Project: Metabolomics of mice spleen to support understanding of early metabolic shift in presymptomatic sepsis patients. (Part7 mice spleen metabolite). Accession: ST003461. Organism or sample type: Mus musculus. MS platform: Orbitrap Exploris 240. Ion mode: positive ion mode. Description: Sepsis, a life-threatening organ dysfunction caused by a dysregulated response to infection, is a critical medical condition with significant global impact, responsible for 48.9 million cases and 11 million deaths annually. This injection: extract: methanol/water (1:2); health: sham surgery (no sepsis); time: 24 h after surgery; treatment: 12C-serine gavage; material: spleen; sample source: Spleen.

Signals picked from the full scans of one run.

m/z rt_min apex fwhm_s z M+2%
407.265 6.73 3.4e5 3 - -
400.184 6.73 2.6e5 3 - -
578.338 6.73 2.3e5 3 - -
357.214 6.73 2.0e5 3 - -
143.107 6.73 2.0e5 23 - -
654.550 6.73 1.7e5 3 - -
653.947 6.73 1.7e5 3 - -
240.181 6.73 1.7e5 3 - -
261.144 6.74 1.2e6 3 - -
490.246 6.74 7.1e5 3 2 -
206.154 6.74 4.7e5 3 - -
649.380 6.74 4.2e5 3 2 -
209.115 6.74 2.0e5 3 - -
283.126 6.74 1.5e5 3 - -
788.210 6.74 1.2e5 3 - -
251.139 6.76 7.7e5 3 1 8
243.170 6.76 6.3e5 3 - -
340.260 6.76 5.5e5 3 - -
273.121 6.76 3.3e5 3 - -
123.117 6.76 3.1e5 3 - -
460.275 6.76 2.2e5 3 - -
474.941 6.76 1.5e5 3 - -
169.122 6.76 1.3e5 7 - -
788.085 6.76 1.1e5 4 - -
315.105 6.77 5.0e5 6 1 -
401.276 6.77 4.1e5 4 - -
233.102 6.77 3.9e5 5 - -
490.290 6.77 3.8e5 4 2 -
310.150 6.77 3.3e5 5 - -
331.650 6.77 2.8e5 3 2 -
180.102 6.77 2.6e5 4 - -
293.123 6.77 2.0e5 5 - -
662.293 6.77 1.2e5 3 - -
158.081 6.77 1.1e5 3 - -
605.406 6.78 8.1e5 3 2 -
528.790 6.78 3.9e5 3 2 -
291.134 6.78 2.1e5 3 - -
309.144 6.78 1.8e5 3 - -
319.105 6.78 1.8e5 3 - -
650.561 6.78 1.5e5 3 - -
